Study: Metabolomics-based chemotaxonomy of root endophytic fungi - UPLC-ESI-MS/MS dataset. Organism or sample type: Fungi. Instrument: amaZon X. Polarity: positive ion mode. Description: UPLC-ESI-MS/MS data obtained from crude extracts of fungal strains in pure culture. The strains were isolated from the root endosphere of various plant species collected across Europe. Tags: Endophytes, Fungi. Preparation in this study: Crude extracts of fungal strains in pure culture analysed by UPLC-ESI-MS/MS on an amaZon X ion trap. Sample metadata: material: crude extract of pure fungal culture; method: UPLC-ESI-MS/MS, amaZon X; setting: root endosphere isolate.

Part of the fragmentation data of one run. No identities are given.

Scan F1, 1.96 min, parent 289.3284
(261.140 100)
(134.128 64)
(230.092 38)
(271.107 25)
(202.063 17)
(100.096 14)
(159.071 12)
(269.236 11)
(131.043 10)
(141.006 10)
(135.066 10)
(243.141 8)
(163.057 7)
(189.931 7)
(287.796 7)
(246.053 7)
(258.053 6)
(272.135 6)
(206.085 6)
(262.153 6)
(261.919 6)
(185.116 6)
(266.991 6)
(269.957 6)
(265.954 5)
(234.147 5)
(264.772 5)
(231.146 5)
(243.778 5)
(118.021 5)
(267.991 5)
(218.115 5)
(242.022 5)
(198.069 5)
(254.956 4)

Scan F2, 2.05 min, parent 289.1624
(261.164 100)
(134.131 29)
(271.150 19)
(202.159 14)
(230.046 13)
(158.961 9)
(227.173 8)
(269.154 7)
(243.147 6)
(264.892 5)
(244.053 5)
(242.098 5)
(174.147 5)
(146.091 4)

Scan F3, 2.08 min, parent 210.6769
(191.043 100)
(163.088 48)
(149.102 32)
(192.028 23)
(133.022 22)
(125.116 18)
(141.073 18)
(128.973 11)
(180.924 9)
(177.131 9)
(112.999 9)
(131.106 8)
(150.996 7)
(173.041 7)
(145.090 6)
(107.896 5)
(167.928 5)
(167.077 4)
(207.991 4)
(143.053 4)

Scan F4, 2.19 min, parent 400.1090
(382.144 100)
(383.144 20)
(364.141 12)
(336.154 7)
(318.147 5)
(322.152 4)

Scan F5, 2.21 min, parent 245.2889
(227.134 100)
(120.084 76)
(217.114 60)
(209.070 47)
(215.098 40)
(221.917 36)
(173.029 30)
(226.871 29)
(201.101 29)
(161.114 22)
(159.046 20)
(129.033 19)
(143.959 15)
(172.795 14)
(226.134 14)
(179.147 13)
(216.776 12)
(225.142 11)
(222.146 11)
(201.834 9)
(234.150 8)
(163.116 8)
(186.928 8)
(197.021 8)
(151.081 8)
(184.092 7)
(189.072 6)
(175.082 6)
(191.147 6)
(200.803 6)
(198.084 6)
(208.053 6)
(177.053 5)
(223.167 5)
(143.022 5)
(200.023 4)

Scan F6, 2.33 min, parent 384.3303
(366.145 100)
(322.114 67)
(367.144 20)
(323.138 13)
(302.140 5)
(348.168 4)

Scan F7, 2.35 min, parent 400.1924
(382.140 100)
(383.136 25)
(364.125 12)
(322.091 6)
(336.140 6)

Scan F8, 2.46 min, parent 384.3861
(366.144 100)
(322.112 70)
(367.155 23)
(323.144 15)
(348.162 7)
(320.196 4)

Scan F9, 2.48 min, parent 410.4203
(283.127 100)
(190.071 54)
(162.113 35)
(289.107 19)
(284.172 16)
(134.115 10)
(191.035 9)
(163.128 5)

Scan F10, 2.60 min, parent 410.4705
(283.165 100)
(190.052 65)
(162.075 32)
(289.063 25)
(284.149 22)
(134.075 9)
(163.074 6)
(191.061 5)

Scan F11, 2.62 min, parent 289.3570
(261.132 100)
(271.113 29)
(134.054 28)
(230.126 27)
(198.135 20)
(100.098 17)
(270.194 8)
(262.192 8)
(199.031 8)
(159.032 7)
(202.081 7)
(262.024 6)
(205.137 5)
(229.783 5)
(189.161 5)
(107.116 4)
(243.012 4)
(253.223 4)

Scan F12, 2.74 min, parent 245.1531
(227.055 100)
(225.065 40)
(120.125 30)
(217.064 30)
(125.080 30)
(191.073 29)
(143.055 29)
(209.142 23)
(226.089 14)
(215.019 14)
(201.167 13)
(207.010 12)
(141.054 12)
(107.076 12)
(144.023 11)
(186.166 10)
(159.125 9)
(198.052 9)
(135.135 9)
(147.108 9)
(151.928 8)
(149.066 7)
(199.234 7)
(137.072 6)
(141.956 6)
(198.967 6)
(196.991 6)
(136.072 5)
(181.025 5)
(179.959 5)
(236.084 5)
(189.166 5)
(228.088 5)
(117.115 5)
(165.138 5)
(132.022 5)

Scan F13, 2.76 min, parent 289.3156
(261.107 100)
(134.077 45)
(271.103 29)
(230.111 19)
(202.193 15)
(198.105 10)
(269.785 8)
(259.201 6)
(243.135 6)
(159.084 5)
(205.061 5)
(230.271 5)
(163.066 5)
(194.991 5)
(269.018 5)
(190.020 4)
(272.014 4)

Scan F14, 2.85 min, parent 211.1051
(191.986 100)
(191.017 77)
(133.132 52)
(114.999 50)
(193.150 27)
(163.209 25)
(111.133 25)
(181.124 25)
(131.116 24)
(138.151 19)
(125.115 18)
(175.028 18)
(153.072 17)
(158.990 15)
(194.068 15)
(109.119 15)
(181.964 15)
(179.053 13)
(175.181 11)
(173.053 10)
(102.985 8)
(151.084 7)
(165.048 6)
(147.145 6)
(159.190 5)
(183.081 5)

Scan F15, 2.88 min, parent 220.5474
(202.084 100)
(175.117 58)
(161.092 58)
(201.043 49)
(141.054 41)
(193.959 31)
(122.022 28)
(178.928 23)
(134.991 23)
(192.899 23)
(178.022 20)
(175.834 19)
(197.928 19)
(154.022 17)
(191.046 16)
(203.959 12)
(177.021 8)
(137.144 6)

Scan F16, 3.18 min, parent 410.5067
(283.160 100)
(190.061 65)
(162.081 34)
(284.159 24)
(289.133 21)
(134.081 9)
(191.046 7)
(382.047 4)

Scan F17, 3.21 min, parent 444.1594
(426.187 100)
(425.156 65)
(427.165 57)
(399.027 40)
(310.105 26)
(383.243 25)
(281.962 24)
(408.130 22)
(406.258 21)
(395.117 19)
(413.064 18)
(399.905 17)
(416.921 17)
(416.095 17)
(396.760 16)
(244.088 16)
(282.813 15)
(249.028 15)
(385.043 15)
(298.008 14)
(373.773 14)
(412.275 14)
(336.964 14)
(367.140 14)
(411.425 14)
(353.054 13)
(212.209 13)
(424.695 13)
(238.959 13)
(262.039 13)
(428.087 13)
(296.679 12)
(335.047 12)
(432.147 12)
(370.835 12)
(398.059 12)

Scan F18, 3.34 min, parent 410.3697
(283.159 100)
(190.057 68)
(162.070 38)
(284.165 21)
(289.095 18)
(191.072 6)
(134.092 5)
(288.314 5)
(391.109 4)

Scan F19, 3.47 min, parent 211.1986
(193.065 100)
(191.034 44)
(147.118 29)
(183.109 28)
(113.118 23)
(164.994 22)
(163.095 19)
(191.952 17)
(149.049 17)
(145.058 16)
(181.094 15)
(131.053 13)
(192.120 12)
(163.941 10)
(182.164 10)
(173.053 9)
(141.084 9)
(167.171 9)
(109.149 8)
(121.145 8)
(174.835 8)
(135.115 7)
(194.115 7)
(152.096 7)
(117.022 6)
(151.080 6)
(175.061 6)
(187.959 5)

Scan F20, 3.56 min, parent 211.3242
(183.124 100)
(191.058 37)
(155.161 27)
(181.140 25)
(138.169 24)
(193.024 24)
(174.959 16)
(192.003 15)
(149.091 13)
(123.080 12)
(153.094 12)
(163.119 11)
(116.864 8)
(144.990 8)
(129.022 6)
(173.022 5)

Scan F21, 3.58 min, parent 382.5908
(364.128 100)
(320.099 82)
(365.101 33)
(366.157 16)
(321.089 15)
(363.195 10)
(244.130 9)
(346.172 7)
(354.044 6)
(339.878 5)
(324.086 5)
(259.111 5)
(336.049 4)

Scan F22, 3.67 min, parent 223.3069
(191.037 100)
(163.077 53)
(173.015 10)
(135.076 9)
(205.036 7)
(209.025 6)
(195.061 6)
(145.105 6)

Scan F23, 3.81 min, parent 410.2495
(283.170 100)
(190.048 72)
(162.059 31)
(289.076 25)
(284.081 19)
(134.118 11)
(390.137 11)
(288.692 10)
(191.049 8)

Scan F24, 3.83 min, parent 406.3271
(388.137 100)
(370.146 40)
(310.145 25)
(389.139 21)
(371.110 8)
(352.172 5)

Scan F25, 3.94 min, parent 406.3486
(388.156 100)
(370.154 28)
(389.158 21)
(371.169 6)
(310.137 5)
(352.152 5)

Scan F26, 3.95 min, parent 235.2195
(176.067 100)
(113.155 71)
(114.108 71)
(193.112 35)
(217.076 20)
(175.103 14)
(207.069 7)

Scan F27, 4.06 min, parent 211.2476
(193.074 100)
(175.070 28)
(133.110 18)
(147.056 14)
(137.068 13)
(111.069 6)

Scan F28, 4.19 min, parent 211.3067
(191.089 100)
(193.110 53)
(149.069 52)
(147.075 29)
(163.116 29)
(175.163 28)
(133.129 28)
(167.113 21)
(137.064 20)
(105.120 16)
(192.122 16)
(109.134 15)
(135.018 14)
(145.107 14)
(131.046 13)
(151.116 13)
(111.101 11)
(173.001 11)
(174.053 8)
(119.008 8)
(195.135 7)
(157.062 6)
(194.000 6)
(123.025 6)
(184.178 6)
(150.080 5)
(121.134 5)
(107.044 5)
(163.834 4)
(183.201 4)
(129.165 4)
(191.931 4)

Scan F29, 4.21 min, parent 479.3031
(460.202 100)
(249.069 72)
(461.226 55)
(253.106 51)
(415.001 50)
(331.074 33)
(315.041 31)
(254.009 27)
(251.035 18)
(250.098 18)
(462.157 15)
(336.117 15)
(252.044 13)
(442.100 13)
(358.060 10)
(396.091 10)
(416.072 10)
(395.115 10)
(442.991 10)
(333.085 10)
(417.089 9)
(269.088 9)
(335.122 9)
(366.821 8)
(460.852 8)
(397.099 8)
(408.117 7)
(394.067 6)
(414.374 6)
(365.178 6)
(427.660 6)
(459.289 6)
(332.027 5)
(403.397 5)
(329.145 5)
(397.906 5)

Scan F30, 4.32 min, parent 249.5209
(190.121 100)
(207.082 77)
(131.102 65)
(232.095 57)
(165.075 55)
(189.132 54)
(210.837 35)
(114.083 33)
(228.999 29)
(198.990 22)
(172.928 21)
(189.875 21)
(231.275 21)
(147.161 20)
(239.022 20)
(149.024 19)
(233.022 19)
(205.847 18)
(170.022 18)
(205.064 18)
(213.079 18)
(211.951 16)
(160.939 14)
(201.772 13)
(235.928 12)

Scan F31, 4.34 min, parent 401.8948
(232.049 100)
(384.175 26)
(226.151 17)
(233.027 8)
(366.157 7)
(214.051 6)
(159.031 6)
(383.127 5)
(385.198 4)
(348.149 4)
(320.166 4)

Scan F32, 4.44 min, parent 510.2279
(343.091 100)
(427.106 22)
(344.097 17)
(426.128 5)

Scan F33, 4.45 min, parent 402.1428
(232.036 100)
(384.160 39)
(226.161 19)
(382.138 14)
(233.062 10)
(385.108 8)
(383.121 8)
(366.146 8)
(174.047 6)
(214.083 6)
(348.145 6)
(319.171 5)
(320.113 4)
(159.074 4)
(356.213 4)

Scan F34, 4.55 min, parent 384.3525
(366.139 100)
(322.114 90)
(158.080 74)
(338.154 41)
(320.134 35)
(367.154 24)
(323.123 23)
(356.056 21)
(306.121 21)
(348.099 21)
(210.063 12)
(292.162 12)
(304.111 11)
(288.125 9)
(368.256 8)
(321.255 7)
(184.081 6)
(214.035 6)
(302.174 6)
(194.042 5)
(339.184 5)
(357.026 5)
(154.031 5)

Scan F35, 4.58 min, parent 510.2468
(343.107 100)
(427.125 81)
(464.060 26)
(344.164 26)
(491.131 23)
(429.124 21)
(263.090 20)
(492.167 20)
(490.207 19)
(269.130 19)
(428.058 17)
(426.205 17)
(465.147 13)
(447.139 12)
(409.109 11)
(473.065 11)
(426.801 11)
(492.986 11)
(307.087 11)
(494.097 10)
(267.060 9)
(265.013 9)
(448.200 8)
(365.009 7)
(283.021 7)
(493.170 7)
(281.986 7)
(427.482 7)
(425.140 6)
(283.998 6)
(339.059 6)
(460.494 6)
(302.123 6)
(449.050 6)
(279.112 5)
(425.851 5)

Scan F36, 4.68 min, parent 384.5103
(366.142 100)
(368.193 98)
(338.152 27)
(322.099 26)
(157.086 26)
(367.167 22)
(150.067 21)
(160.099 19)
(158.122 18)
(356.066 14)
(142.089 12)
(348.120 12)
(357.117 8)
(320.143 8)
(304.149 7)
(355.194 7)
(213.110 7)
(249.077 6)
(323.034 5)
(365.203 5)
(321.118 5)
(340.164 5)
(167.104 4)
(185.079 4)
(340.953 4)
(337.222 4)
(194.043 4)

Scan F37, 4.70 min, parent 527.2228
(509.124 100)
(347.140 48)
(365.100 35)
(297.117 33)
(283.106 30)
(441.141 25)
(459.191 24)
(510.122 24)
(311.100 21)
(301.111 17)
(319.043 17)
(329.153 16)
(312.127 15)
(284.236 14)
(269.063 14)
(473.074 14)
(223.070 13)
(442.210 13)
(508.656 12)
(432.090 10)
(252.100 9)
(251.117 9)
(517.040 8)
(315.079 8)
(474.185 7)
(491.118 7)
(508.046 7)
(245.126 6)
(287.059 6)
(459.964 6)
(258.928 6)
(423.165 6)
(445.137 6)
(242.155 6)
(430.931 6)
(442.898 5)

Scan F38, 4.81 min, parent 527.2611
(509.100 100)
(510.100 86)
(468.102 64)
(445.121 62)
(508.108 52)
(469.129 27)
(443.134 25)
(353.094 19)
(507.097 18)
(444.120 17)
(473.090 16)
(297.090 16)
(492.103 15)
(311.128 15)
(347.119 15)
(441.183 14)
(442.107 14)
(482.088 14)
(365.210 13)
(491.093 12)
(282.022 12)
(493.078 12)
(463.081 12)
(508.689 12)
(413.151 11)
(517.726 11)
(283.127 11)
(481.074 10)
(517.034 10)
(508.282 9)
(483.034 9)
(329.173 9)
(464.991 8)
(490.044 8)
(465.185 8)
(484.067 8)

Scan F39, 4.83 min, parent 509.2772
(491.191 100)
(492.181 38)
(490.142 18)
(263.098 13)
(301.149 10)
(472.220 9)
(409.187 9)
(493.137 7)
(444.996 6)
(343.129 5)
(441.152 5)
(283.131 5)
(425.105 5)
(427.198 5)
(474.203 5)
(478.193 4)
(459.115 4)
(251.060 4)
(454.136 4)
(329.197 4)
(402.098 4)

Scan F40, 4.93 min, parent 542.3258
(454.108 100)
(496.115 70)
(468.075 65)
(315.992 54)
(236.000 46)
(524.125 45)
(480.143 39)
(282.000 31)
(514.114 31)
(470.053 25)
(254.037 24)
(436.088 24)
(299.001 19)
(372.033 19)
(415.981 17)
(450.187 17)
(370.037 16)
(398.148 14)
(406.194 14)
(496.955 14)
(300.049 13)
(362.134 12)
(451.128 12)
(405.099 12)
(317.015 11)
(263.958 11)
(437.050 11)
(478.035 11)
(346.077 10)
(366.050 10)
(462.108 10)
(371.116 9)
(479.208 9)
(224.082 9)
(497.149 9)
(297.978 9)
